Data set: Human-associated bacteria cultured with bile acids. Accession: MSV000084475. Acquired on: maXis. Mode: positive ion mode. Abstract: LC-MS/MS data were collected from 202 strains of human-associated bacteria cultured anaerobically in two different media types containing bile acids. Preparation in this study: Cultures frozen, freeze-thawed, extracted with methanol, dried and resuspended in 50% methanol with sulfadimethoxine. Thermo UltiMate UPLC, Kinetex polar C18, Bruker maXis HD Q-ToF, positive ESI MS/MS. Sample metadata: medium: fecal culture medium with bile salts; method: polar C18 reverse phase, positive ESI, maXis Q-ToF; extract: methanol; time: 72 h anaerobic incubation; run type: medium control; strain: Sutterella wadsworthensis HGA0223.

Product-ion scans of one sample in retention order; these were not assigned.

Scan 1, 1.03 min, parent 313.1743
129.1008 Th / 100
84.0811 Th / 76
155.0816 Th / 74
175.1215 Th / 69
249.1516 Th / 65
295.1428 Th / 53
110.0722 Th / 52
195.1111 Th / 47
152.0558 Th / 45
255.1416 Th / 45
112.0541 Th / 43
101.0712 Th / 42
171.1154 Th / 42
136.0793 Th / 41
235.1097 Th / 41
137.0758 Th / 40
181.0987 Th / 40
182.0821 Th / 40
275.1539 Th / 40
129.0636 Th / 38
214.1311 Th / 38
184.1062 Th / 37
141.1012 Th / 36
238.1183 Th / 35
250.1449 Th / 35
127.0822 Th / 34
197.0968 Th / 33
248.1455 Th / 33

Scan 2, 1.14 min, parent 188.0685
86.0966 Th / 100
97.9679 Th / 26
118.9415 Th / 21
84.9602 Th / 19
118.9628 Th / 15
131.9768 Th / 14
86.0647 Th / 13
91.9586 Th / 12
80.9357 Th / 11
162.0923 Th / 11
110.9886 Th / 11
128.9507 Th / 10
132.9680 Th / 10
83.0616 Th / 10
126.0357 Th / 9
125.9611 Th / 9
149.1055 Th / 8
174.0034 Th / 8
80.9763 Th / 8
85.9614 Th / 8
154.0191 Th / 8
144.0483 Th / 7
90.9477 Th / 7
112.0826 Th / 6
75.0538 Th / 5
122.0726 Th / 5
87.0982 Th / 5

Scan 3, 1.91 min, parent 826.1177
622.0299 Th / 100
188.0712 Th / 22
623.0263 Th / 13
205.0967 Th / 13
189.0768 Th / 6
485.2563 Th / 5
478.6654 Th / 5
594.1075 Th / 5
413.1558 Th / 4
146.0605 Th / 4
711.2396 Th / 4
389.1718 Th / 4
456.1427 Th / 4
747.0452 Th / 4

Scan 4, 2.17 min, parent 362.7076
143.1194 Th / 100
155.0813 Th / 85
127.0865 Th / 65
249.1533 Th / 56
129.1043 Th / 54
84.0833 Th / 44
255.1460 Th / 41
171.1137 Th / 37
226.1165 Th / 33
212.1412 Th / 31
215.1082 Th / 28
187.1066 Th / 27
158.0879 Th / 27
247.1124 Th / 27
130.1031 Th / 25
359.2572 Th / 25
239.1536 Th / 24
329.1923 Th / 24
330.1974 Th / 23
231.0613 Th / 23
296.1315 Th / 22
360.6592 Th / 22
238.1524 Th / 21
211.1473 Th / 20
254.1704 Th / 20
272.9749 Th / 20
112.0897 Th / 19
224.0869 Th / 19

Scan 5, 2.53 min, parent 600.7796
173.0925 Th / 100
541.2258 Th / 24
177.1026 Th / 18
286.1393 Th / 17
256.1633 Th / 16
171.0771 Th / 15
460.2564 Th / 15
284.1609 Th / 13
188.1010 Th / 12
371.1596 Th / 10
488.2536 Th / 8
542.2236 Th / 8
86.0612 Th / 8
375.1658 Th / 8
155.0826 Th / 7
120.0828 Th / 7
513.2241 Th / 7
318.1419 Th / 7
341.1815 Th / 6
337.1491 Th / 6
174.0927 Th / 5
284.1248 Th / 5
428.1733 Th / 5
523.2202 Th / 5
526.2112 Th / 5
101.0706 Th / 5
514.2203 Th / 5
461.2631 Th / 4

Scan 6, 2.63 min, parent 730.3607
730.3598 Th / 100
244.1661 Th / 86
217.1324 Th / 45
86.0968 Th / 38
226.1566 Th / 31
340.1324 Th / 21
422.1613 Th / 21
284.1612 Th / 17
380.1827 Th / 15
728.3894 Th / 13
489.2929 Th / 13
147.1143 Th / 13
197.1308 Th / 13
440.2539 Th / 12
370.2335 Th / 12
271.1261 Th / 12
488.2847 Th / 12
728.8515 Th / 12
212.1443 Th / 12
344.1896 Th / 12
460.2133 Th / 12
459.2127 Th / 11
209.1283 Th / 11
102.0616 Th / 11
173.1296 Th / 11
266.1970 Th / 11
391.2344 Th / 11
462.4618 Th / 11

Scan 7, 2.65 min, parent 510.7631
188.0711 Th / 100
183.1481 Th / 43
129.1046 Th / 40
86.0993 Th / 33
159.0926 Th / 27
205.0958 Th / 25
211.1414 Th / 21
399.2249 Th / 19
282.1755 Th / 17
118.0673 Th / 15
267.1336 Th / 15
186.1304 Th / 14
415.2303 Th / 14
84.0786 Th / 14
98.0638 Th / 13
420.7850 Th / 12
200.0591 Th / 12
457.2457 Th / 12
314.1760 Th / 11
311.1662 Th / 11
312.0573 Th / 11
455.2511 Th / 11
483.9317 Th / 10
370.2123 Th / 10
136.0735 Th / 10
418.1985 Th / 9
501.2595 Th / 9
197.0225 Th / 9

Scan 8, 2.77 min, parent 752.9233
215.1379 Th / 100
653.3647 Th / 72
588.2914 Th / 70
344.1800 Th / 67
245.1287 Th / 56
227.1030 Th / 44
635.3507 Th / 44
636.3427 Th / 42
199.0744 Th / 39
270.1539 Th / 35
440.2463 Th / 34
638.3501 Th / 33
654.3713 Th / 33
523.2921 Th / 30
522.2729 Th / 30
545.7936 Th / 28
166.0616 Th / 27
183.1489 Th / 26
659.3284 Th / 26
285.1272 Th / 25
731.3492 Th / 25
750.6871 Th / 25
681.3196 Th / 25
211.1137 Th / 25
405.7298 Th / 25
465.2239 Th / 24
648.1972 Th / 24
546.2926 Th / 24

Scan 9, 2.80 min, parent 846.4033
415.2352 Th / 100
422.2026 Th / 62
183.1476 Th / 49
211.1436 Th / 45
535.2922 Th / 43
337.1883 Th / 26
734.8518 Th / 21
318.1833 Th / 18
416.2304 Th / 17
247.1461 Th / 16
173.0921 Th / 15
216.0845 Th / 14
743.8677 Th / 14
136.0738 Th / 11
329.1617 Th / 11
575.2598 Th / 11
184.1547 Th / 11
760.3676 Th / 10
155.0810 Th / 10
355.1984 Th / 10
639.3186 Th / 10
687.3296 Th / 10
711.4503 Th / 10
424.2134 Th / 10
678.3408 Th / 10
397.2226 Th / 9
721.3458 Th / 9
249.1272 Th / 9

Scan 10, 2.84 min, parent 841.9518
422.2049 Th / 100
365.1830 Th / 39
535.2847 Th / 33
574.8058 Th / 30
285.1253 Th / 21
337.1964 Th / 18
507.2938 Th / 17
659.8653 Th / 16
303.0842 Th / 14
86.0968 Th / 13
383.2500 Th / 13
818.6291 Th / 12
155.0836 Th / 11
400.2060 Th / 10
423.2121 Th / 10
120.0446 Th / 10
282.1406 Th / 9
173.0928 Th / 9
653.3333 Th / 9
741.3406 Th / 9
818.4327 Th / 9
231.1027 Th / 8
266.1144 Th / 8
537.2989 Th / 8
669.1501 Th / 8
813.4124 Th / 8
489.2469 Th / 8
648.2944 Th / 8

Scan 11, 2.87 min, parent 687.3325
229.1540 Th / 100
649.1487 Th / 28
217.0837 Th / 20
667.1613 Th / 19
230.1567 Th / 19
86.0961 Th / 16
440.2594 Th / 16
226.1483 Th / 16
274.1439 Th / 16
619.3055 Th / 14
534.2169 Th / 14
169.1326 Th / 13
201.0075 Th / 12
155.0793 Th / 12
167.0775 Th / 12
423.2199 Th / 11
622.0074 Th / 11
244.1270 Th / 11
427.2402 Th / 11
646.9004 Th / 10
655.0680 Th / 10
528.1796 Th / 10
548.9427 Th / 10
666.8209 Th / 10
215.1766 Th / 10
373.1795 Th / 9
572.6104 Th / 9
614.8055 Th / 9

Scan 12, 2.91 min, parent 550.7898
230.1133 Th / 100
337.2244 Th / 38
86.0994 Th / 29
136.0747 Th / 29
435.2816 Th / 23
213.0823 Th / 22
322.1869 Th / 22
84.0455 Th / 22
183.1500 Th / 22
426.9140 Th / 21
102.0566 Th / 21
133.0614 Th / 21
355.1634 Th / 21
331.2130 Th / 20
129.1033 Th / 20
503.1893 Th / 20
399.2090 Th / 19
245.1256 Th / 18
183.1207 Th / 18
155.0802 Th / 17
244.0927 Th / 17
392.1906 Th / 17
218.1377 Th / 16
416.2322 Th / 16
510.2722 Th / 16
266.1642 Th / 15
235.1434 Th / 14
288.2141 Th / 13

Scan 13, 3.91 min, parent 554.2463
554.2504 Th / 100
536.2301 Th / 15
537.2316 Th / 6
284.2119 Th / 4
518.2154 Th / 4
125.0731 Th / 3
249.1404 Th / 3
199.1103 Th / 3
309.0962 Th / 3
314.6815 Th / 3
506.9993 Th / 2
469.0955 Th / 2
398.9001 Th / 2
171.0664 Th / 2
500.1311 Th / 2
539.2010 Th / 2
552.1901 Th / 2
475.9858 Th / 2
552.1584 Th / 2
252.9436 Th / 2
419.4545 Th / 1

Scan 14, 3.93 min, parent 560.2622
560.2629 Th / 100
557.2549 Th / 5
504.1977 Th / 4
395.0352 Th / 3
558.2375 Th / 3
313.9501 Th / 3
484.1156 Th / 3
400.8323 Th / 2
502.1916 Th / 2
376.8537 Th / 2
86.0952 Th / 2
233.1764 Th / 2
338.2573 Th / 2
241.1553 Th / 2
386.1613 Th / 2
270.0771 Th / 2
110.0713 Th / 2
322.9186 Th / 2
434.0311 Th / 2
301.0084 Th / 2
413.1580 Th / 2
90.9737 Th / 2
187.0971 Th / 2
431.1710 Th / 2
155.0807 Th / 2
525.2393 Th / 2
368.1156 Th / 2
390.9049 Th / 2

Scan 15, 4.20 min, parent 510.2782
510.2795 Th / 100
457.2581 Th / 13
456.2596 Th / 10
475.2677 Th / 9
402.8926 Th / 7
140.0689 Th / 6
271.1172 Th / 6
244.1305 Th / 6
357.7037 Th / 6
446.0631 Th / 6
260.9583 Th / 5
342.0138 Th / 5
118.9951 Th / 5
152.0562 Th / 5
237.1044 Th / 5
430.2543 Th / 5
256.9087 Th / 4
334.1870 Th / 4
383.2657 Th / 4
507.2607 Th / 4
234.9090 Th / 4
298.9103 Th / 4
380.9884 Th / 4
467.2352 Th / 4
343.1187 Th / 4
492.2836 Th / 3
474.2653 Th / 3
336.8874 Th / 3

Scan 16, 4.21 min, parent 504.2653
504.2659 Th / 100
487.2574 Th / 13
502.3104 Th / 13
486.2495 Th / 11
159.0918 Th / 11
346.0060 Th / 10
149.0789 Th / 9
175.0275 Th / 9
201.1228 Th / 9
304.1490 Th / 9
361.1467 Th / 9
450.9567 Th / 9
490.7884 Th / 9
339.8956 Th / 8
158.9691 Th / 8
110.0696 Th / 8
267.0711 Th / 7
376.2588 Th / 7
373.9769 Th / 6
292.0047 Th / 6
298.8932 Th / 6
460.2732 Th / 6
185.0668 Th / 6
310.9034 Th / 6
393.1975 Th / 6
201.0766 Th / 6
424.2390 Th / 6
380.9378 Th / 6

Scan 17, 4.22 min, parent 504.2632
504.2653 Th / 100
486.2493 Th / 32
112.9903 Th / 7
457.0047 Th / 7
288.9727 Th / 7
189.1221 Th / 7
129.1021 Th / 6
441.2385 Th / 6
366.8900 Th / 5
435.0900 Th / 5
402.8494 Th / 5
440.2429 Th / 5
444.9448 Th / 5
382.9601 Th / 5
424.2553 Th / 4
214.8599 Th / 4
488.2534 Th / 4
162.9425 Th / 4
272.8134 Th / 4
386.0312 Th / 4
375.2511 Th / 4
402.8096 Th / 4
464.1428 Th / 4
449.1597 Th / 3
224.9409 Th / 3
276.0195 Th / 3

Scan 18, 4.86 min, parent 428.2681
355.2637 Th / 100
356.2664 Th / 30
411.2193 Th / 9
245.1548 Th / 6
393.2106 Th / 5
357.2684 Th / 5
213.1643 Th / 5
159.1168 Th / 4
337.2499 Th / 4
373.2750 Th / 4

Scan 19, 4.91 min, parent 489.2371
465.2490 Th / 100
447.2368 Th / 93
431.2770 Th / 28
433.2549 Th / 17
429.2495 Th / 15
483.2644 Th / 15
457.7548 Th / 14
337.2542 Th / 14
292.8677 Th / 12
432.2791 Th / 11
466.2470 Th / 11
469.7332 Th / 11
438.2414 Th / 10
466.2816 Th / 10
455.1425 Th / 10
99.9904 Th / 10
185.1268 Th / 10
200.1568 Th / 10
213.0533 Th / 10
451.2378 Th / 10
149.1332 Th / 9
456.7423 Th / 9
293.2278 Th / 8
263.1757 Th / 8
296.0789 Th / 8
80.9493 Th / 7
292.9211 Th / 7
213.1587 Th / 7

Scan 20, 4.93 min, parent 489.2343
447.2445 Th / 100
465.2469 Th / 73
80.9475 Th / 63
483.2648 Th / 48
453.2531 Th / 47
431.2837 Th / 29
429.2358 Th / 25
411.2200 Th / 20
187.1462 Th / 19
448.2396 Th / 17
349.0890 Th / 16
215.1854 Th / 14
241.1969 Th / 13
433.2275 Th / 13
411.7193 Th / 12
393.2137 Th / 12
387.0188 Th / 12
474.2443 Th / 11
444.1747 Th / 11
457.2451 Th / 11
220.9349 Th / 10
280.1201 Th / 10
227.1796 Th / 10
456.2280 Th / 10
84.9601 Th / 10
381.1878 Th / 10
261.2011 Th / 10
466.2474 Th / 10

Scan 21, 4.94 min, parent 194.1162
135.0441 Th / 100
107.0493 Th / 35
108.0515 Th / 12
194.1151 Th / 11
136.0525 Th / 10
157.0291 Th / 8
82.0678 Th / 8
123.0633 Th / 8
97.0662 Th / 6
137.0699 Th / 6
79.0558 Th / 5
107.0867 Th / 5
118.9845 Th / 5
105.0425 Th / 4

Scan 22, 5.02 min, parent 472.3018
472.2991 Th / 100
332.8649 Th / 16
454.3006 Th / 15
397.2743 Th / 15
156.9905 Th / 14
431.2474 Th / 14
173.0938 Th / 12
266.9113 Th / 12
337.0145 Th / 11
395.2122 Th / 11
431.2811 Th / 10
355.2672 Th / 10
361.1984 Th / 10
193.9558 Th / 10
335.0735 Th / 9
352.9930 Th / 9
396.2360 Th / 9
470.2923 Th / 8
98.0226 Th / 8
273.0886 Th / 8
339.3518 Th / 8
132.9855 Th / 8
302.8679 Th / 7
246.9167 Th / 6
235.1126 Th / 6
237.7525 Th / 6
234.9037 Th / 5
469.2664 Th / 5

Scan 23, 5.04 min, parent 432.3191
158.9690 Th / 100
414.3045 Th / 84
305.9916 Th / 70
321.2545 Th / 65
99.9866 Th / 60
199.1798 Th / 60
415.3109 Th / 59
105.0689 Th / 58
254.9274 Th / 57
279.2087 Th / 56
248.8821 Th / 51
369.1960 Th / 49
414.2439 Th / 49
259.9545 Th / 43
271.2050 Th / 43
135.1201 Th / 42
366.9991 Th / 42
413.2705 Th / 41
263.1385 Th / 39
317.1258 Th / 39
340.2761 Th / 38
353.2130 Th / 36
372.8662 Th / 36
168.9351 Th / 35
236.9287 Th / 35
292.9001 Th / 35
319.2122 Th / 35
206.1585 Th / 33

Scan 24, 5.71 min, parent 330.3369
330.3338 Th / 100
312.3257 Th / 19
301.0883 Th / 10
128.9707 Th / 10
102.0977 Th / 9
203.8531 Th / 9
263.0125 Th / 8
127.0573 Th / 7
200.9432 Th / 7
167.9947 Th / 7
199.9323 Th / 7
238.1331 Th / 7
272.1616 Th / 7
205.9121 Th / 6
136.9210 Th / 6
164.9454 Th / 5
186.9178 Th / 4

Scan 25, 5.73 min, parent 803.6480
184.0728 Th / 100
340.8622 Th / 17
226.9492 Th / 15
224.9052 Th / 14
466.8346 Th / 13
263.1328 Th / 12
701.7722 Th / 12
671.1558 Th / 11
486.8558 Th / 11
532.7537 Th / 10
673.0210 Th / 10
801.6996 Th / 10
578.8976 Th / 10
344.1089 Th / 10
546.2989 Th / 10
187.1451 Th / 9
208.1117 Th / 9
294.0684 Th / 9
543.7694 Th / 9
122.0654 Th / 9
561.9085 Th / 9
778.7586 Th / 9
146.9805 Th / 9
158.9450 Th / 9
326.9060 Th / 9
250.1789 Th / 9
751.0135 Th / 9
330.9042 Th / 8

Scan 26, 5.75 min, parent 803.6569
184.0740 Th / 100
124.9990 Th / 20
197.1358 Th / 18
226.9527 Th / 17
90.9774 Th / 16
493.8520 Th / 14
185.0781 Th / 12
617.3386 Th / 12
682.7242 Th / 12
450.8454 Th / 12
692.8175 Th / 11
532.8792 Th / 10
606.7596 Th / 10
377.0486 Th / 10
393.8506 Th / 10
460.8624 Th / 10
515.9279 Th / 10
423.2684 Th / 10
502.7939 Th / 10
566.3065 Th / 10
576.8047 Th / 10
174.9538 Th / 9
430.9199 Th / 9
455.2014 Th / 9
138.0668 Th / 9
472.9126 Th / 9
238.1634 Th / 8
287.1089 Th / 8

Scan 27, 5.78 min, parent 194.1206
135.0449 Th / 100
107.0499 Th / 46
174.9865 Th / 11
136.0498 Th / 9
139.0732 Th / 8
92.0519 Th / 6
89.0366 Th / 6
109.0557 Th / 6
108.0512 Th / 5
194.1202 Th / 5

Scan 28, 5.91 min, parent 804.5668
415.2814 Th / 100
416.2857 Th / 20
433.2924 Th / 17

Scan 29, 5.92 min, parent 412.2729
357.2780 Th / 100
358.2832 Th / 29
339.2679 Th / 16
395.2242 Th / 14
261.1894 Th / 10
149.1315 Th / 9
221.1522 Th / 9
247.1740 Th / 8
396.2281 Th / 7
175.1479 Th / 7
107.0866 Th / 6
195.1391 Th / 6
207.1366 Th / 6
135.1175 Th / 5
119.0864 Th / 4
215.1745 Th / 4
277.2049 Th / 4
203.1807 Th / 4

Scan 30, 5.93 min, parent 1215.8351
823.5393 Th / 100
824.5413 Th / 50
829.5566 Th / 36
437.2633 Th / 24
825.5430 Th / 15
830.5581 Th / 8
438.2649 Th / 4

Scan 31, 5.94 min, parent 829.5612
437.2639 Th / 100
437.1926 Th / 35
438.2696 Th / 31
829.5532 Th / 21
415.2794 Th / 13
438.1949 Th / 7
184.0731 Th / 6
416.2858 Th / 5
439.2671 Th / 4

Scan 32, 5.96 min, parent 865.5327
473.2425 Th / 100
475.2426 Th / 53
474.2470 Th / 32
437.2656 Th / 24
80.9483 Th / 19
82.9464 Th / 19
476.2407 Th / 18
438.2729 Th / 12
505.2527 Th / 9
548.2454 Th / 8
184.0628 Th / 8
473.0293 Th / 8
241.0802 Th / 8
99.1175 Th / 7
490.1035 Th / 7
802.3597 Th / 7
807.4727 Th / 7
824.5632 Th / 6
215.1329 Th / 6
415.2850 Th / 6
823.5618 Th / 6
328.1793 Th / 6
249.1077 Th / 6
270.1658 Th / 6
401.1907 Th / 6
771.1356 Th / 6
532.3220 Th / 6
674.1484 Th / 6

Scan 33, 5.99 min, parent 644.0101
437.2682 Th / 100
438.2638 Th / 41
505.2476 Th / 22
226.9438 Th / 16
573.2296 Th / 13
243.1759 Th / 12
201.9579 Th / 11
242.9344 Th / 10
226.9158 Th / 9
513.9758 Th / 9
507.2372 Th / 9
389.2346 Th / 8
246.0473 Th / 8
494.1970 Th / 8
191.0300 Th / 8
450.2072 Th / 8
561.1605 Th / 8
600.2921 Th / 8
545.0628 Th / 8
90.9764 Th / 7
262.9244 Th / 7
506.2560 Th / 7
389.8558 Th / 7
495.2234 Th / 7
301.1369 Th / 7
439.2603 Th / 7
230.0912 Th / 7
236.9558 Th / 7

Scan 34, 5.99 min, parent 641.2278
437.2667 Th / 100
505.2502 Th / 38
573.2391 Th / 27
506.2642 Th / 15
97.0278 Th / 14
158.9639 Th / 14
499.2071 Th / 13
609.8941 Th / 12
361.1702 Th / 12
507.2752 Th / 11
90.9761 Th / 11
197.0607 Th / 11
582.2616 Th / 10
361.3152 Th / 10
196.9448 Th / 10
301.0948 Th / 10
326.2444 Th / 10
478.2803 Th / 10
365.1259 Th / 9
574.2322 Th / 9
439.2540 Th / 9
424.8855 Th / 8
511.2148 Th / 8
247.0855 Th / 8
415.2817 Th / 8
545.1611 Th / 8
608.3184 Th / 8
266.9769 Th / 7

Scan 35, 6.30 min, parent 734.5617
184.0730 Th / 100
185.0743 Th / 22
200.9537 Th / 19
216.9412 Th / 14
248.8916 Th / 11
422.4197 Th / 10
670.6275 Th / 10
259.1958 Th / 9
323.1597 Th / 9
442.9509 Th / 9
456.8629 Th / 9
262.9174 Th / 8
512.8217 Th / 8
322.8719 Th / 7
128.9519 Th / 7
238.9197 Th / 7
395.1760 Th / 7
336.9263 Th / 7
242.9330 Th / 7
278.0786 Th / 7
332.9184 Th / 7
359.0699 Th / 7
421.0399 Th / 6
365.7978 Th / 6
396.2100 Th / 6
281.1393 Th / 6
214.9528 Th / 6
226.9422 Th / 6

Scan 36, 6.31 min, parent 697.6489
360.3225 Th / 100
361.3294 Th / 30
226.9529 Th / 20
158.9677 Th / 17
437.1934 Th / 17
362.3351 Th / 14
352.9193 Th / 11
546.7338 Th / 8
236.1605 Th / 7
378.2724 Th / 7
292.8676 Th / 7
695.9666 Th / 7
129.1013 Th / 7
200.9535 Th / 7
494.8255 Th / 6
241.0210 Th / 6
294.9566 Th / 6
357.1571 Th / 6
363.1455 Th / 6
83.0604 Th / 6
290.8718 Th / 6
361.2253 Th / 6
376.1964 Th / 6
516.7677 Th / 6
128.9515 Th / 6
624.8641 Th / 6
174.1114 Th / 6
438.1927 Th / 5

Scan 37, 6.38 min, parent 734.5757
184.0729 Th / 100
264.9326 Th / 11
86.0965 Th / 10
90.9776 Th / 9
185.0711 Th / 8
124.9997 Th / 6
331.1629 Th / 6
336.9270 Th / 6
221.1154 Th / 6
246.9881 Th / 6
430.9131 Th / 6
654.9380 Th / 5
437.1710 Th / 5
158.9595 Th / 5
206.9457 Th / 5
249.9999 Th / 4
280.9106 Th / 4
300.1017 Th / 4
410.8691 Th / 4
675.4785 Th / 4
143.0735 Th / 4
431.8329 Th / 4
500.8664 Th / 4
238.9297 Th / 4
313.1374 Th / 4

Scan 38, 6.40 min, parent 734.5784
184.0736 Th / 100
226.9510 Th / 21
264.9346 Th / 13
200.9509 Th / 13
185.0738 Th / 13
158.9629 Th / 11
326.8942 Th / 8
184.8948 Th / 8
297.9679 Th / 8
402.9836 Th / 8
414.7903 Th / 8
128.9542 Th / 8
615.0020 Th / 7
416.8892 Th / 7
250.1761 Th / 6
400.9066 Th / 6
267.0641 Th / 6
363.9961 Th / 6
731.5019 Th / 6
362.8559 Th / 6
624.8710 Th / 6
211.0347 Th / 6
378.9156 Th / 6
280.9072 Th / 5
523.3013 Th / 5
558.8301 Th / 5
336.8506 Th / 5
298.9496 Th / 5

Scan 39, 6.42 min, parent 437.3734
142.9771 Th / 100
303.1202 Th / 98
252.8774 Th / 92
192.1503 Th / 82
402.3385 Th / 81
243.1783 Th / 71
242.9140 Th / 69
175.1152 Th / 68
81.0685 Th / 61
95.0863 Th / 61
119.0822 Th / 60
217.1930 Th / 60
134.1062 Th / 58
177.9637 Th / 58
184.8938 Th / 56
158.9710 Th / 55
254.9005 Th / 55
95.0756 Th / 53
303.2503 Th / 53
404.3345 Th / 52
121.1038 Th / 48
256.1282 Th / 48
80.9492 Th / 47
325.1675 Th / 47
385.3123 Th / 47
279.2354 Th / 40
346.7730 Th / 32

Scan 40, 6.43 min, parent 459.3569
459.3540 Th / 100
164.9348 Th / 12
116.0688 Th / 11
252.8721 Th / 10
102.0922 Th / 10
370.1648 Th / 9
403.3037 Th / 9
120.0040 Th / 8
234.9375 Th / 7
275.1621 Th / 7
299.1618 Th / 6

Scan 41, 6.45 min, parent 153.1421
153.1388 Th / 100
96.0783 Th / 15
109.0764 Th / 10
125.1098 Th / 10
111.0891 Th / 9
120.0459 Th / 8
110.0575 Th / 7
82.0664 Th / 6

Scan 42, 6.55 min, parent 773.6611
184.0732 Th / 100
437.1922 Th / 46
226.9496 Th / 33
186.0855 Th / 9
771.4802 Th / 9
185.0787 Th / 8
200.9562 Th / 6
158.9615 Th / 6
438.2068 Th / 6
184.1228 Th / 6
362.9288 Th / 5
162.9494 Th / 4
591.1753 Th / 4
562.0317 Th / 4

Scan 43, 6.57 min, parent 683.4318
683.4358 Th / 100
158.9637 Th / 25
662.6882 Th / 14
645.1937 Th / 12
667.6544 Th / 9
227.9620 Th / 9
484.8247 Th / 9
349.2462 Th / 9
322.8874 Th / 9
183.0945 Th / 9
299.0626 Th / 8
662.4202 Th / 8
174.9527 Th / 8
657.2661 Th / 8
363.0029 Th / 8
519.2580 Th / 7
185.8889 Th / 7
355.0729 Th / 7
511.0809 Th / 7
681.4537 Th / 7
419.2269 Th / 7
294.8702 Th / 6
530.7910 Th / 6
456.7709 Th / 6
587.4834 Th / 6
198.9557 Th / 5
226.8726 Th / 5
345.2383 Th / 5

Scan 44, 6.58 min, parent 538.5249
200.9524 Th / 100
264.2691 Th / 88
265.2685 Th / 23
282.2856 Th / 12
284.2937 Th / 11
256.2630 Th / 11
90.9749 Th / 10
128.9545 Th / 10
158.9609 Th / 9
252.2625 Th / 8
285.1564 Th / 7
81.0703 Th / 6
319.1817 Th / 6
339.3319 Th / 6
326.8863 Th / 6
212.2354 Th / 6
135.0797 Th / 6
109.0998 Th / 6
184.8945 Th / 6
405.2448 Th / 6
496.2531 Th / 6
88.0740 Th / 5
179.0680 Th / 5
349.1548 Th / 5
311.2677 Th / 5
436.8091 Th / 5
137.0573 Th / 5
305.1798 Th / 5

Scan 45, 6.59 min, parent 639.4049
639.4056 Th / 100
226.9514 Th / 26
600.1177 Th / 15
301.1480 Th / 14
101.0735 Th / 13
637.1274 Th / 13
199.1787 Th / 12
83.0617 Th / 12
294.8536 Th / 11
368.8957 Th / 11
285.8065 Th / 10
300.9004 Th / 10
636.4194 Th / 10
365.9426 Th / 9
503.0203 Th / 9
461.3360 Th / 9
90.9756 Th / 9
277.0986 Th / 9
484.8908 Th / 9
283.2491 Th / 8
636.9158 Th / 8
195.9154 Th / 8
336.9194 Th / 8
80.9494 Th / 8
242.9379 Th / 8
579.3193 Th / 8
230.9602 Th / 7
170.1007 Th / 7

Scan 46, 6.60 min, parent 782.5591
184.0723 Th / 100
146.9836 Th / 44
599.5515 Th / 32
722.5469 Th / 30
226.9494 Th / 20
310.9288 Th / 18
200.9518 Th / 18
378.9164 Th / 17
780.5400 Th / 15
724.5697 Th / 15
598.5593 Th / 14
600.5626 Th / 13
599.4871 Th / 12
723.4812 Th / 12
336.9280 Th / 11
125.0018 Th / 11
115.0765 Th / 10
723.5912 Th / 10
265.2707 Th / 9
462.8106 Th / 9
505.3140 Th / 8
469.2696 Th / 8
430.9115 Th / 8
87.1023 Th / 7
268.9525 Th / 7
712.9998 Th / 7
760.9296 Th / 7
122.0189 Th / 7

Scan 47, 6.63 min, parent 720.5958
184.0728 Th / 100
310.9236 Th / 14
174.9523 Th / 13
185.0760 Th / 11
200.9510 Th / 10
125.0007 Th / 10
378.9120 Th / 9
90.9761 Th / 7
242.9397 Th / 5
158.9651 Th / 5
86.0966 Th / 5
378.9982 Th / 4

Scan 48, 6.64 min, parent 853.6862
794.6068 Th / 100
670.6141 Th / 98
792.5915 Th / 78
184.0712 Th / 67
853.6945 Th / 46
378.9157 Th / 45
795.5987 Th / 39
668.5947 Th / 36
851.6665 Th / 35
310.9315 Th / 34
671.6215 Th / 31
793.5922 Th / 29
226.9533 Th / 24
200.9498 Th / 21
446.8954 Th / 20
86.0982 Th / 17
672.6122 Th / 16
174.9531 Th / 15
782.5660 Th / 14
669.5949 Th / 14
796.6063 Th / 14
204.0867 Th / 12
252.2759 Th / 11
582.8749 Th / 10
851.5741 Th / 9
589.1147 Th / 9
144.0660 Th / 8
652.8678 Th / 8

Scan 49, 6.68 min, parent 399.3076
399.3091 Th / 100
128.9552 Th / 19
184.0804 Th / 17
329.1166 Th / 15
82.0688 Th / 10
109.0995 Th / 10
265.1069 Th / 9
287.1252 Th / 8
178.1369 Th / 7
207.1585 Th / 7
107.0235 Th / 6
264.2561 Th / 5

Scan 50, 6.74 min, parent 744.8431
184.0740 Th / 100
200.9534 Th / 69
336.9302 Th / 30
226.9477 Th / 26
683.5130 Th / 24
146.9810 Th / 16
437.2010 Th / 13
159.9673 Th / 12
158.9641 Th / 12
404.9189 Th / 12
537.5139 Th / 12
90.9781 Th / 11
446.9056 Th / 11
742.5794 Th / 10
184.0242 Th / 10
538.5217 Th / 10
568.7739 Th / 9
123.0651 Th / 9
185.0786 Th / 9
147.9847 Th / 9
421.9300 Th / 9
113.1335 Th / 8
494.8336 Th / 8
741.7202 Th / 8
164.9935 Th / 8
95.0858 Th / 8
559.4885 Th / 8
123.1178 Th / 7

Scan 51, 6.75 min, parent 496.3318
226.9480 Th / 100
158.9626 Th / 78
496.3261 Th / 42
90.9777 Th / 36
493.2330 Th / 17
83.0615 Th / 13
494.7905 Th / 12
107.0805 Th / 10
189.0177 Th / 9
392.2155 Th / 8
268.2626 Th / 8
454.2465 Th / 8
334.1109 Th / 7
437.1320 Th / 7
454.3572 Th / 7
494.2852 Th / 7
235.1323 Th / 6
128.9537 Th / 6
185.8877 Th / 6
405.2035 Th / 6
278.1907 Th / 5
303.1589 Th / 5
228.2280 Th / 5
223.0937 Th / 5
301.1442 Th / 5
435.2239 Th / 4
